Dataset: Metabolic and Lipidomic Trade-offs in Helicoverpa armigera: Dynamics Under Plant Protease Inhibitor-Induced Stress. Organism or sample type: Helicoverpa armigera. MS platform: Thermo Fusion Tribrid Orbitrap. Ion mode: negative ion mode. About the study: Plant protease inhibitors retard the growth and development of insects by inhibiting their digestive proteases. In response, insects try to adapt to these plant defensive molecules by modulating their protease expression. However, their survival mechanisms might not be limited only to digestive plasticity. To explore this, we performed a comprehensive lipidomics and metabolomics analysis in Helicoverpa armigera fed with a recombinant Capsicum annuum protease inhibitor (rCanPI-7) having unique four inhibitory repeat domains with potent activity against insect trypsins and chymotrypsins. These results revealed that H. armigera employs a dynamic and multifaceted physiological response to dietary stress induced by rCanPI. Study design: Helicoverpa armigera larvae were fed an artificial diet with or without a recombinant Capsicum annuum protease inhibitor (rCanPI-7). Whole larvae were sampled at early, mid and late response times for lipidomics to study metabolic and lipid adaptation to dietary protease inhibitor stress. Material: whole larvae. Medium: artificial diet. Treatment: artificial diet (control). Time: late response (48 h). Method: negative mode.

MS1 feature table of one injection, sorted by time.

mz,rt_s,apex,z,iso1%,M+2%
337.2022,65,1.4e4,-,-,-
537.3442,65,1.4e4,-,-,-
513.2716,65,1.3e4,-,-,-
523.3289,65,1.0e4,-,-,-
550.3143,67,7.7e4,1,31,-
495.2975,67,5.9e4,-,-,-
480.2608,67,3.9e4,-,-,-
339.2177,67,3.6e4,-,-,-
478.3190,67,3.2e4,1,35,-
388.2264,67,2.9e4,-,-,-
309.1714,67,2.3e4,-,-,-
501.2707,67,2.2e4,-,-,-
509.2373,67,1.8e4,-,-,-
325.2138,67,1.7e4,-,-,-
529.3029,67,1.6e4,-,-,-
659.2618,67,1.5e4,-,-,-
542.3447,67,1.4e4,-,-,-
272.1871,67,1.4e4,-,-,-
665.4629,67,1.3e4,-,-,-
222.0498,67,1.3e4,-,-,-
359.2808,67,1.2e4,-,-,-
415.2456,67,1.2e4,-,-,-
352.2497,67,1.1e4,-,-,-
493.2905,67,1.0e4,-,-,-
567.3548,67,1.0e4,-,-,-
423.2522,69,8.2e4,1,22,-
707.4752,69,5.7e4,1,48,-
458.2402,69,5.5e4,1,20,-
555.2275,69,5.4e4,1,26,-
329.0487,69,3.4e4,-,-,-
369.2396,69,3.1e4,-,-,-
547.2590,69,3.0e4,1,40,-
523.1571,69,2.7e4,-,-,-
419.2211,69,2.5e4,-,-,-
333.2071,69,2.2e4,-,-,-
327.1798,69,2.0e4,-,-,-
543.2274,69,1.9e4,-,-,-
441.2874,69,1.7e4,-,-,-
553.3397,69,1.4e4,-,-,-
463.2326,69,1.4e4,-,-,-
444.2792,69,1.2e4,-,-,-
467.2245,69,1.1e4,-,-,-
347.1997,70,5.1e4,1,27,-
351.2179,70,4.5e4,-,-,-
567.2583,70,3.5e4,1,33,-
385.2600,70,3.1e4,-,-,-
311.2328,70,3.0e4,-,-,-
387.2756,70,2.8e4,-,-,-
421.2369,70,2.8e4,-,-,-
699.5065,70,2.1e4,-,-,-
439.3071,70,2.0e4,-,-,-
389.2100,70,1.9e4,-,-,-
709.4918,70,1.9e4,-,-,-
283.1376,70,1.7e4,-,-,-
492.3336,70,1.6e4,-,-,-
450.2711,70,1.4e4,-,-,-
605.4070,70,1.3e4,-,-,-
335.2229,70,1.3e4,-,-,-
278.1763,70,1.3e4,-,-,-
365.2336,70,1.1e4,-,-,-
450.2866,70,1.0e4,-,-,-
290.0373,70,9.3e3,-,-,-
569.3704,70,9.3e3,-,-,-
395.1847,72,6.4e4,1,24,-
471.3331,72,5.4e4,1,26,-
494.2895,72,5.1e4,-,-,-
484.2686,72,4.1e4,-,-,-
459.2030,72,3.4e4,-,-,-
531.2581,72,2.8e4,-,-,-
492.2374,72,2.2e4,-,-,-
531.1597,72,2.1e4,-,-,-
515.1862,72,2.0e4,-,-,-
488.2746,72,1.6e4,-,-,-
359.2266,72,1.5e4,-,-,-
613.3017,72,1.5e4,-,-,-
396.2401,72,1.5e4,-,-,-
264.9347,72,1.3e4,-,-,-
487.3288,72,1.3e4,-,-,-
545.2431,72,1.2e4,-,-,-
468.8973,72,1.2e4,-,-,-
533.2984,72,1.2e4,-,-,-
369.1819,72,1.2e4,-,-,-
386.0213,72,1.2e4,-,-,-
423.2365,72,1.1e4,-,-,-
401.9952,72,1.0e4,-,-,-
421.1557,74,9.2e4,1,23,34
407.2806,74,7.0e4,-,-,-
475.2106,74,5.5e4,-,-,-
535.3130,74,5.3e4,-,-,-
311.2135,74,5.2e4,-,-,-
327.2290,74,4.9e4,-,-,-
545.1619,74,4.0e4,-,-,-
463.1722,74,3.1e4,-,-,-
513.0914,74,3.0e4,-,-,-
410.1408,74,2.9e4,-,-,-
697.4093,74,2.8e4,-,-,-
645.4361,74,2.6e4,-,-,-
387.2866,74,2.4e4,-,-,-
540.2486,74,2.1e4,-,-,-
455.2662,74,1.9e4,-,-,-
394.1457,74,1.8e4,-,-,-
470.1952,74,1.7e4,-,-,-
505.2218,74,1.6e4,-,-,-
311.2414,74,1.4e4,-,-,-
556.2620,74,1.2e4,-,-,-
516.2931,74,1.1e4,-,-,-
599.1473,74,1.0e4,-,-,-
551.3598,74,1.0e4,-,-,-
263.1655,76,6.7e4,-,-,-
411.1487,76,3.5e4,-,-,-
456.1462,76,3.2e4,-,-,-
404.3021,76,3.0e4,-,-,-
457.3175,76,1.2e4,-,-,-
255.2331,76,9.4e3,-,-,-
447.1982,77,6.7e4,1,21,-
379.2256,77,5.8e4,1,23,-
699.4258,77,4.0e4,-,-,-
389.2549,77,3.6e4,-,-,-
661.2617,77,3.1e4,-,-,-
491.2748,77,3.1e4,-,-,-
295.1918,77,3.1e4,-,-,-
254.1764,77,2.4e4,-,-,-
465.2863,77,2.1e4,-,-,-
527.2848,77,1.8e4,-,-,-
333.1352,77,1.6e4,-,-,-
309.1541,77,1.4e4,-,-,-
498.2536,77,1.3e4,-,-,-
513.3442,77,1.2e4,-,-,-
363.2544,77,1.1e4,-,-,-
499.2469,77,1.0e4,-,-,-
583.1734,77,1.0e4,-,-,-
337.2388,77,9.7e3,-,-,-
384.2759,81,7.5e4,1,27,-
313.2256,81,7.4e4,-,-,-
311.2145,81,3.7e4,-,-,-
474.2632,81,2.7e4,-,-,-
455.3020,81,2.6e4,-,-,-
349.1968,81,1.9e4,-,-,-
523.3197,81,1.7e4,-,-,-
255.1969,81,1.6e4,-,-,-
424.2477,81,1.6e4,-,-,-
540.2356,81,1.5e4,-,-,-
571.4224,81,9.9e3,-,-,-
479.3022,83,6.4e4,1,28,-
425.2664,83,6.3e4,1,25,-
312.0686,83,5.6e4,-,-,-
311.2357,83,4.5e4,-,-,-
490.2908,83,4.4e4,-,-,-
365.1409,83,4.1e4,-,-,-
579.3947,83,4.0e4,-,-,-
382.2603,83,3.9e4,-,-,-
510.2845,83,3.7e4,1,20,-
607.4229,83,3.4e4,1,34,-
468.3080,83,2.9e4,-,-,-
715.4396,83,2.7e4,1,32,-
601.4697,83,2.4e4,-,-,-
422.2319,83,2.2e4,-,-,-
425.2530,83,2.2e4,-,-,-
652.5175,83,2.2e4,-,-,-
511.3285,83,2.0e4,-,-,-
702.4718,83,2.0e4,-,-,-
387.1712,83,1.9e4,-,-,-
450.2981,83,1.8e4,-,-,-
663.4261,83,1.6e4,-,-,-
409.2714,83,1.6e4,-,-,-
581.2744,83,1.6e4,-,-,-
703.5384,83,1.5e4,-,-,-
777.5179,83,1.4e4,1,67,-
441.1818,83,1.4e4,-,-,-
335.2203,83,1.2e4,-,-,-
420.2375,83,1.2e4,-,-,-
783.4278,83,1.1e4,-,-,-
617.1372,83,9.3e3,-,-,-
413.1644,84,9.1e4,1,18,-
371.1975,84,7.9e4,1,20,35
550.2237,84,7.5e4,1,33,-
376.2346,84,7.0e4,1,14,-
665.4417,84,6.2e4,1,41,-
412.1564,84,5.8e4,-,-,-
313.2556,84,4.7e4,-,-,-
314.2300,84,4.4e4,-,-,-
435.2969,84,4.2e4,1,20,-
398.2165,84,4.0e4,-,-,-
345.2106,84,3.8e4,-,-,-
359.2444,84,3.4e4,-,-,-
473.2219,84,3.4e4,-,-,-
495.2041,84,3.1e4,-,-,-
472.2477,84,3.0e4,1,22,-
313.2224,84,3.0e4,-,-,-
633.3820,84,3.0e4,-,-,-
511.1851,84,2.7e4,-,-,-
985.6961,84,2.6e4,1,61,-
437.2679,84,2.4e4,-,-,-
436.2825,84,2.0e4,-,-,-
411.2158,84,1.9e4,-,-,-
655.4805,84,1.9e4,1,50,-
558.2780,84,1.8e4,-,-,-
498.2843,84,1.7e4,-,-,-
801.4170,84,1.6e4,-,-,-
427.2321,84,1.6e4,-,-,-
707.4266,84,1.4e4,-,-,-
433.1285,84,1.2e4,-,-,-
701.5225,84,1.2e4,-,-,-
548.3002,84,1.2e4,-,-,-
853.4303,84,1.2e4,-,-,-
439.1672,84,1.1e4,-,-,-
426.3228,84,1.0e4,-,-,-
646.4399,84,9.5e3,-,-,-
465.1878,86,7.6e4,1,25,-
717.4554,86,7.1e4,1,37,-
396.1614,86,4.3e4,-,-,-
443.1970,86,3.6e4,1,23,-
271.1918,86,3.6e4,-,-,-
785.4431,86,3.1e4,1,41,-
391.2260,86,3.0e4,1,24,-
311.5992,86,2.5e4,-,-,-
496.3053,86,2.5e4,-,-,-
314.8918,86,2.4e4,-,-,-
733.4292,86,2.2e4,1,37,-
560.3003,86,2.1e4,-,-,-
403.2704,86,1.9e4,-,-,-
433.1980,86,1.9e4,-,-,-
564.2933,86,1.9e4,-,-,-
460.2478,86,1.3e4,-,-,-
345.1838,86,1.2e4,-,-,-
711.4383,86,1.2e4,-,-,-
481.1514,86,9.7e3,-,-,-
869.4044,86,9.5e3,-,-,-
517.2015,88,9.2e4,1,21,-
533.1756,88,4.9e4,1,25,-
272.0362,88,4.1e4,-,-,-
506.2528,88,3.2e4,-,-,-
601.1635,88,2.8e4,1,29,-
281.2125,88,2.4e4,-,-,-
439.1850,88,2.0e4,-,-,-
669.1510,88,1.4e4,-,-,-
525.3349,88,1.2e4,-,-,-
647.1599,88,1.1e4,-,-,-
394.2968,88,1.0e4,-,-,-
539.3600,88,1.0e4,-,-,-
383.2633,88,1.0e4,-,-,-
391.2624,90,6.2e4,1,20,-
341.2445,90,5.8e4,1,18,-
267.1968,90,4.7e4,1,20,-
467.3020,90,4.6e4,-,-,-
301.2387,90,3.6e4,-,-,-
465.3227,90,3.5e4,1,29,-
585.1893,90,3.3e4,1,25,-
458.1620,90,2.8e4,-,-,-
377.1950,90,2.1e4,-,-,-
579.1725,90,2.0e4,-,-,-
451.2708,90,1.9e4,-,-,-
653.1769,90,1.8e4,-,-,-
516.2737,90,1.7e4,-,-,-
442.1670,90,1.1e4,-,-,-
353.2449,92,8.1e4,1,21,-
415.2705,92,6.1e4,1,19,-
450.2632,92,1.4e4,-,-,-
409.1327,92,1.1e4,-,-,-
264.9346,92,1.0e4,-,-,-
507.1724,92,1.0e4,-,-,-
372.2315,92,9.9e3,-,-,-
584.2227,92,9.8e3,-,-,-
582.3421,93,7.6e4,1,34,-
448.2473,93,7.1e4,1,20,-
386.2915,93,7.0e4,1,21,-
642.4680,93,5.9e4,1,22,-
316.9473,93,3.3e4,-,-,-
248.9607,93,2.7e4,-,-,-
525.3445,93,2.6e4,1,47,-
376.2627,93,2.6e4,-,-,-
384.9355,93,2.4e4,-,-,-
576.2955,93,2.3e4,-,-,-
516.2348,93,1.9e4,-,-,-
517.3025,93,1.8e4,-,-,-
400.9096,93,1.6e4,-,-,-
332.9220,93,1.5e4,-,-,-
454.1306,93,1.5e4,-,-,-
446.9064,93,1.4e4,-,-,-
468.8970,93,1.4e4,-,-,-
394.8916,93,1.4e4,-,-,-
604.2877,93,1.3e4,-,-,-
388.2708,93,1.2e4,-,-,-
537.3283,93,1.1e4,-,-,-
536.8845,93,9.5e3,-,-,-
275.1689,95,5.8e4,-,-,-
619.2898,95,2.3e4,1,32,-
323.1686,95,2.2e4,-,-,-
413.2547,95,2.0e4,-,-,-
268.7792,95,1.5e4,-,-,-
317.2119,95,1.3e4,-,-,-
327.2540,95,1.3e4,-,-,-
242.9437,95,1.2e4,-,-,-
257.2124,95,1.1e4,-,-,-
403.2816,95,1.0e4,-,-,-
403.2260,95,9.6e3,-,-,-
260.8738,95,9.5e3,-,-,-
427.3179,97,8.1e4,1,25,-
461.3124,97,7.1e4,1,35,-
731.2648,97,5.8e4,1,31,-
256.1920,97,4.8e4,-,-,-
379.2604,97,4.3e4,1,26,-
481.3175,97,3.5e4,1,38,-
799.2523,97,3.4e4,-,-,-
679.2510,97,2.6e4,-,-,-
337.2023,97,2.4e4,-,-,-
493.2902,97,2.3e4,-,-,-
747.2386,97,1.8e4,-,-,-
431.2208,97,1.7e4,-,-,-
411.2757,97,1.5e4,-,-,-
653.2488,97,1.5e4,-,-,-
509.3129,97,1.4e4,-,-,-
725.2484,97,1.2e4,-,-,-
270.7792,97,1.2e4,-,-,-
515.1318,97,1.1e4,-,-,-
419.2555,97,1.0e4,-,-,-
481.2573,99,7.9e4,1,23,-
379.1563,99,7.8e4,-,-,-
544.2675,99,4.0e4,-,-,-
625.4150,99,3.3e4,1,59,-
447.1437,99,2.2e4,-,-,-
907.4666,99,1.8e4,-,-,-
323.2230,99,1.5e4,-,-,-
557.2738,99,1.5e4,-,-,-
726.1045,99,1.3e4,-,-,-
1191.5846,99,1.2e4,-,-,-
636.3164,99,1.1e4,-,-,-
445.2362,101,2.9e4,-,-,-
694.1998,101,2.4e4,-,-,-
315.1968,101,1.7e4,-,-,-
446.2401,101,1.7e4,-,-,-
438.2630,101,1.4e4,-,-,-
1138.5473,101,1.3e4,-,-,-
459.2391,101,1.2e4,-,-,-
441.3226,101,1.0e4,-,-,-
558.2247,102,7.0e4,1,26,-
991.5806,102,5.1e4,1,64,26
461.2550,102,4.0e4,-,-,-
1070.5599,102,3.7e4,1,83,-
786.4398,102,3.5e4,1,41,-
788.5097,102,3.4e4,1,53,-
1059.5687,102,3.1e4,1,56,-
595.3181,102,2.9e4,-,-,-
502.2940,102,2.7e4,-,-,-
1041.5450,102,2.5e4,1,59,-
1116.5651,102,2.4e4,1,53,-
832.4453,102,2.3e4,1,43,-
552.2869,102,2.2e4,-,-,-
766.2782,102,1.7e4,-,-,-
828.4863,102,1.7e4,-,-,-
1092.5424,102,1.6e4,-,-,-
413.2910,102,1.4e4,-,-,-
714.2649,102,1.3e4,-,-,-
351.2180,102,1.2e4,-,-,-
692.2738,102,1.2e4,-,-,-
572.2406,102,1.0e4,-,-,-
619.1857,102,1.0e4,-,-,-
423.1964,102,9.8e3,-,-,-
395.1303,102,9.6e3,-,-,-
1085.5085,102,9.5e3,-,-,-
973.5317,102,9.5e3,-,-,-
808.4224,102,9.5e3,-,-,-
995.5391,104,6.7e4,1,56,23
949.5333,104,5.9e4,1,58,30
588.2563,104,5.5e4,1,28,-
626.2121,104,5.3e4,1,22,-
698.2909,104,5.1e4,1,22,-
1037.5865,104,4.5e4,1,51,-
1017.5211,104,4.1e4,1,39,-
637.4335,104,3.4e4,-,-,-
645.3049,104,3.2e4,1,29,-
1039.5033,104,2.6e4,1,45,-
395.1536,104,2.6e4,-,-,-
339.2542,104,2.3e4,-,-,-
646.2775,104,2.2e4,-,-,-
1127.5554,104,1.8e4,-,-,-
680.3061,104,1.6e4,-,-,-
380.1597,104,1.6e4,-,-,-
327.1999,104,1.6e4,-,-,-
1063.5272,104,1.5e4,-,-,-
651.4127,104,1.3e4,-,-,-
385.2793,104,1.3e4,-,-,-
1107.4897,104,1.2e4,1,64,-
545.2709,104,1.2e4,-,-,-
668.1969,104,1.2e4,-,-,-
311.1781,104,1.2e4,-,-,-
727.1070,104,1.1e4,-,-,-
876.4095,104,9.5e3,-,-,-
311.1861,104,9.4e3,-,-,-
627.4310,106,7.2e4,1,35,-
474.2443,106,6.7e4,-,-,-
353.2006,106,6.5e4,1,19,-
629.5007,106,5.0e4,1,43,-
832.5723,106,2.8e4,1,61,-
679.2292,106,2.6e4,-,-,-
532.2220,106,2.1e4,-,-,-
306.2078,106,1.8e4,-,-,-
408.3122,106,1.7e4,-,-,-
1112.6071,106,1.6e4,-,-,-
591.4642,106,1.5e4,-,-,-
